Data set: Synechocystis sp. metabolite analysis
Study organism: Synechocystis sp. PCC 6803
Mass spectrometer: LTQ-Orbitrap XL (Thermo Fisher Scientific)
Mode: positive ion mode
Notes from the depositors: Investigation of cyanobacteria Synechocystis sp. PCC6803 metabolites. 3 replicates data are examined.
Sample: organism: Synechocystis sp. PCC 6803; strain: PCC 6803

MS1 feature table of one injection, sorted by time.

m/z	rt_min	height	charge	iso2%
1132.7383	5.17	6.1e4	-	-
832.5412	5.17	5.4e4	-	-
471.3313	5.17	5.3e4	-	-
1335.8699	5.17	4.5e4	-	-
779.5072	5.22	2.3e5	-	-
661.4072	5.22	1.8e5	-	-
808.4953	5.22	1.5e5	-	-
759.4809	5.22	1.5e5	1	-
627.3868	5.22	1.3e5	-	-
849.5011	5.22	1.0e5	-	-
693.3875	5.22	6.2e4	-	-
380.0416	5.22	5.6e4	-	-
459.3314	5.22	5.5e4	-	-
515.3188	5.28	2.4e5	-	-
607.4931	5.28	2.4e5	-	-
775.4759	5.28	2.3e5	-	-
793.4869	5.28	2.1e5	1	-
603.4618	5.28	2.1e5	1	-
769.5468	5.28	1.9e5	1	-
204.0865	5.28	1.6e5	-	-
783.5255	5.28	1.6e5	1	-
799.5209	5.28	1.6e5	1	-
781.5107	5.28	1.6e5	-	-
915.6051	5.28	1.6e5	-	-
792.5013	5.28	1.5e5	-	-
654.3977	5.28	1.4e5	-	-
396.3470	5.28	1.4e5	-	-
785.5416	5.28	1.3e5	1	-
757.4655	5.28	1.3e5	-	-
851.5287	5.28	1.2e5	-	-
801.5367	5.28	1.2e5	1	-
507.4042	5.28	1.1e5	-	-
619.4570	5.28	9.7e4	-	-
1202.7810	5.28	9.3e4	-	-
627.4104	5.28	8.0e4	-	-
515.3578	5.28	7.7e4	-	-
711.4321	5.28	6.4e4	-	-
668.4214	5.28	6.4e4	-	-
677.4112	5.28	6.3e4	-	-
1087.6804	5.28	4.5e4	-	-
967.6227	5.33	2.4e5	-	-
749.5202	5.33	2.3e5	-	-
964.6208	5.33	2.2e5	-	-
979.5846	5.33	1.7e5	1	-
895.4820	5.33	1.7e5	-	-
749.4318	5.33	1.4e5	-	-
621.4725	5.33	1.3e5	1	-
948.6257	5.33	1.2e5	-	-
937.5864	5.33	1.1e5	-	-
978.6001	5.33	9.1e4	-	-
629.4260	5.33	8.8e4	-	-
789.4642	5.33	8.6e4	-	-
669.4574	5.33	7.9e4	-	-
810.4852	5.33	7.5e4	-	-
633.4205	5.33	7.4e4	-	-
587.3792	5.33	6.7e4	-	-
1121.7323	5.33	6.4e4	-	-
651.4467	5.33	5.5e4	-	-
848.5390	5.33	4.2e4	-	-
980.6156	5.39	2.2e5	-	-
982.6320	5.39	1.9e5	1	-
985.5712	5.39	1.2e5	1	-
913.4930	5.39	5.8e4	-	-
977.5681	5.39	5.6e4	-	-
826.5060	5.39	5.3e4	-	-
1010.5894	5.39	3.8e4	-	-
783.4376	5.43	2.4e5	-	-
441.3208	5.43	2.3e5	1	-
621.3844	5.43	2.2e5	-	-
228.2685	5.43	1.7e5	-	-
874.4834	5.43	1.4e5	-	-
695.4241	5.43	1.3e5	-	-
996.6121	5.43	1.3e5	1	-
1351.3663	5.43	1.3e5	2	-
684.4081	5.43	1.2e5	-	-
1001.5662	5.43	9.1e4	1	-
615.4036	5.43	8.5e4	-	-
802.4251	5.43	8.3e4	-	-
418.3787	5.43	8.3e4	-	-
1362.8588	5.43	6.2e4	2	-
994.5951	5.43	5.3e4	-	-
1360.8823	5.43	5.1e4	-	-
1133.7418	5.43	3.5e4	-	-
786.4488	5.48	1.5e5	-	-
416.3633	5.48	1.3e5	-	-
411.3578	5.48	8.6e4	-	-
480.4156	5.48	7.9e4	-	-
908.9079	5.48	7.2e4	3	-
888.4991	5.48	5.5e4	-	-
907.2562	5.48	5.4e4	-	-
510.2764	5.48	5.3e4	-	-
462.4052	5.48	5.3e4	-	-
286.3102	5.48	5.1e4	-	-
858.4523	5.48	4.5e4	-	-
853.5156	5.48	4.1e4	-	-
452.3845	5.48	3.9e4	-	-
747.5165	5.48	3.7e4	-	-
1003.5814	5.53	2.3e5	1	-
270.2790	5.53	2.2e5	-	-
297.2899	5.53	1.8e5	-	-
